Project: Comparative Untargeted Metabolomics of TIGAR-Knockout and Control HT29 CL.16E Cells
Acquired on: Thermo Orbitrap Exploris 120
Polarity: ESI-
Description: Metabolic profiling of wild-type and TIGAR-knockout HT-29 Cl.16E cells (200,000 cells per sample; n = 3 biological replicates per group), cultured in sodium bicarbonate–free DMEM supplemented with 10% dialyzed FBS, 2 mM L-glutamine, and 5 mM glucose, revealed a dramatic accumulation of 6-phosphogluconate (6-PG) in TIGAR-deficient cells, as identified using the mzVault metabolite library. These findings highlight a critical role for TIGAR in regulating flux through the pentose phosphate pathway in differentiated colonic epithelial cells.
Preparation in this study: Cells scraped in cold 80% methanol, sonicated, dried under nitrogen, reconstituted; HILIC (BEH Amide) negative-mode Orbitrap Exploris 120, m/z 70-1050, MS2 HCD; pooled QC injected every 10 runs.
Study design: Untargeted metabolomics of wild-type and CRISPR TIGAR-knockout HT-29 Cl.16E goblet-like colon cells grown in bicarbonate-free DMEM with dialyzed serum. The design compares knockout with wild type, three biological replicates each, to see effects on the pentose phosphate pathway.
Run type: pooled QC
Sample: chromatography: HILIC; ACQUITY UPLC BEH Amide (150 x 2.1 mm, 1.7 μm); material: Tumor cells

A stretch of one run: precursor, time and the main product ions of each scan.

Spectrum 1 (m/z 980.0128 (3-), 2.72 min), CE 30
498.9905 999
498.3246 776
499.6559 724
480.6566 518
481.3228 492
497.6591 453
500.3218 341
479.9897 302
481.9893 290
202.0788 272
499.9815 220
482.6532 215
203.0869 207
462.9892 187

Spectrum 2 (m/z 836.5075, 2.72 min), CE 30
202.0788 999
203.0862 545
462.9890 378
515.9921 251
140.9756 236
461.9895 212
489.4882 211
488.4927 193
142.9726 193
490.4910 184
460.9905 161
463.9857 156
435.4901 155
464.9828 137

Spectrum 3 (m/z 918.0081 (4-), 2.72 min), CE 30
202.0788 999
203.0869 639
641.6665 177
606.9944 157
623.9985 156
642.3311 143
623.3328 123
553.3304 122
587.3322 110
659.3399 98
605.6688 96
677.6615 88
643.0013 88
605.3349 84

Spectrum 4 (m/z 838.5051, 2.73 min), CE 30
202.0788 999
203.0866 410
462.9907 270
142.9731 251
140.9759 226
463.9871 201
491.4888 189
490.4917 184
499.6579 171
498.9940 155
465.9836 144
517.9905 136
489.4926 126
515.9932 126

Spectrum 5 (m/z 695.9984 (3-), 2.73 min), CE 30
202.0788 999
203.0866 527
253.2173 291
437.4859 261
463.9882 249
409.9852 203
383.4855 192
436.4878 188
462.9925 170
410.9840 158
408.9896 151
464.9880 147
438.4865 145
435.4893 113

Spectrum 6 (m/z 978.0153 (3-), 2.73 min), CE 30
202.0788 999
203.0864 726
498.3281 266
497.6599 247
498.9950 239
496.9957 233
479.9955 132
444.6573 126
479.3262 118
480.6592 117
499.6570 99
516.6537 91
480.3195 82
498.6542 82

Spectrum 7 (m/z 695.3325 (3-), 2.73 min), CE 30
202.0788 999
436.4866 924
462.9890 921
409.9848 917
463.9872 892
437.4850 854
355.9835 729
408.9875 685
410.9843 678
435.4878 633
383.4831 613
382.4858 579
356.9816 572
464.9864 569

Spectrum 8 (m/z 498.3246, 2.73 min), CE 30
202.0788 999
203.0859 487
283.2642 388
284.2681 186
195.9764 122
140.9758 102
142.9731 87
193.9794 85
195.0071 65
479.2757 65
72.9433 65
202.0553 58
301.9844 52
299.9852 45

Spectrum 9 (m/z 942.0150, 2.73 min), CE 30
202.0788 999
203.0861 461
551.9927 185
551.3292 163
515.3284 138
550.6609 136
515.9935 126
516.6557 125
568.9989 107
585.9986 97
514.6626 97
549.3329 96
550.0004 95
552.6605 91

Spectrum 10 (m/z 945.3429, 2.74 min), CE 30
202.0788 999
203.0866 516
552.6598 504
553.3240 450
517.3217 428
551.9938 345
553.9904 334
517.9876 324
587.9940 318
588.6602 276
498.9885 258
570.9910 250
515.9920 249
498.3216 236

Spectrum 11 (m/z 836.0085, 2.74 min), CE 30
202.0788 999
462.9887 958
140.9759 915
461.9899 870
142.9728 753
488.4921 739
489.4904 739
497.6587 618
515.9924 560
460.9920 555
498.3248 544
463.9866 504
203.0867 503
496.9934 411

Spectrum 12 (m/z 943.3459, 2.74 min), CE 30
202.0788 999
203.0864 477
551.9928 452
552.6575 415
515.9922 332
516.6581 322
551.3266 303
550.6622 288
498.9895 257
534.3256 254
587.3268 229
588.6647 219
517.3234 218
568.9926 213

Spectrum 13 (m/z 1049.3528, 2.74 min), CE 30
202.0788 999
203.0861 512
497.6603 141
498.3259 99
496.9936 94
498.9928 93
480.6613 89
479.9921 78
499.6570 70
640.3321 70
461.6599 64
639.6668 59
462.3331 53
481.3249 49

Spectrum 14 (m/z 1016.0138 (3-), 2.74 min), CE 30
202.0788 999
203.0865 680
498.9899 392
499.6570 313
498.3288 196
500.3220 140
516.6577 139
481.3293 135
517.9920 107
663.6479 90
518.6576 88
497.6636 86
1469.8662 83
534.9916 83

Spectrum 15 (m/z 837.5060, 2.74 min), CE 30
202.0788 999
462.9888 740
142.9730 556
489.4897 538
140.9758 514
203.0861 478
463.9881 476
490.4885 476
461.9910 445
498.9896 394
498.3247 367
499.6545 364
515.9927 360
464.9872 349

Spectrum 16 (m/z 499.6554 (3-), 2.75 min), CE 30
202.0788 999
203.0863 486
227.0686 105
195.9774 101
183.0781 88
248.9802 74
197.9745 69
303.2338 64
193.9806 63
303.9817 58
304.9782 56
301.9836 51
329.4861 43
356.9768 39

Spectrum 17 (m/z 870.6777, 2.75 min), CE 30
202.0788 999
203.0857 458
110.8994 63
407.9886 59
489.4900 58
515.9931 47
140.9764 42
541.4901 41
92.9282 41
142.9736 33
487.4963 33
488.4829 32
390.3278 32
462.9821 31

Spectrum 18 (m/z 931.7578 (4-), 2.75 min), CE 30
641.6639 999
642.3304 872
642.9952 772
659.9955 753
623.3303 689
606.3284 687
624.6622 664
659.3309 642
625.3275 640
658.6655 606
640.9995 593
660.6645 587
640.3321 580
202.0788 576

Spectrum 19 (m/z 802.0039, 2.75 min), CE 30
202.0788 999
203.0860 487
463.9899 107
462.9910 104
281.2482 81
140.9766 81
436.4876 70
409.9901 58
142.9727 55
491.4851 53
489.4858 46
87.9728 46
461.9863 45
410.9860 40

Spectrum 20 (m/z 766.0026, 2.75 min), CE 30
253.2172 999
255.2327 315
202.0788 141
281.2485 129
254.2207 98
227.2015 71
203.0862 61
716.5223 44
168.0429 33
480.3097 33
224.0698 21

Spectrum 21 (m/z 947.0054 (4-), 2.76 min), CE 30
696.6630 999
697.3268 893
642.9935 820
661.3263 817
660.6620 739
695.9973 731
661.9929 715
643.6580 713
678.9946 700
659.9968 675
695.3322 657
697.9918 620
642.3289 593
678.3290 582

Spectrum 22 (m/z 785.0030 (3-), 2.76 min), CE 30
202.0788 999
203.0863 544
490.4932 103
462.9906 80
544.4976 70
463.9946 70
518.9924 69
489.4918 65
499.6532 65
491.4898 63
492.4876 62
255.2340 57
498.9958 56
516.9913 51

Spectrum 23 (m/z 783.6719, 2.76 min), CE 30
202.0788 999
203.0860 474
462.9913 83
436.4899 82
435.4898 82
461.9939 77
140.9768 75
409.9852 73
255.2337 72
463.9901 70
281.2501 69
142.9735 68
408.9910 56
490.4913 51

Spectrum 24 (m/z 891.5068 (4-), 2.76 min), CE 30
202.0788 999
203.0868 857
587.9997 169
605.0024 167
606.9975 138
605.6674 136
588.6581 120
624.6647 95
553.3290 90
606.3327 90
660.0031 81
551.9805 79
588.9969 78
624.3283 77

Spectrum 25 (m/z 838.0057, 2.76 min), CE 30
202.0788 999
490.4886 691
462.9890 661
463.9866 654
203.0862 616
142.9728 607
489.4904 539
140.9757 512
464.9857 493
498.9908 490
499.6542 477
461.9907 423
491.4884 390
498.3246 363

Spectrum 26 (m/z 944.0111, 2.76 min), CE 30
202.0788 999
203.0861 488
551.3279 387
515.9905 327
552.6591 315
551.9943 314
553.3217 244
498.9892 229
516.6558 218
515.3216 215
498.3207 212
588.6594 209
517.9894 198
570.3287 193

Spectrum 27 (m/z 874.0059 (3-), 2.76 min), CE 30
202.0788 999
203.0866 645
427.6537 243
428.3205 160
428.9849 156
445.3207 134
426.9906 133
409.9880 113
426.3224 102
445.9871 94
446.6536 75
429.6497 66
481.3235 66
201.0718 64

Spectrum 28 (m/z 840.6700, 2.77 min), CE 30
202.0788 999
203.0864 497
108.9020 268
140.9765 113
142.9740 93
195.9772 85
110.8996 80
491.4896 78
465.9851 70
518.9853 69
462.9907 66
464.9845 64
94.9257 56
463.9860 53

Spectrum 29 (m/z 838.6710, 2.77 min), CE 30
202.0788 999
142.9728 506
203.0860 506
490.4897 478
464.9853 474
463.9873 460
462.9884 437
140.9758 388
491.4861 361
489.4918 340
516.9910 324
499.6543 323
498.9907 295
500.3204 260

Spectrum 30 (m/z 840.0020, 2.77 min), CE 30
202.0788 999
203.0866 498
108.9022 207
142.9727 202
464.9844 163
463.9891 133
140.9754 128
491.4903 120
492.4899 114
500.3253 101
465.9828 99
490.4922 94
253.2180 83
489.4950 83
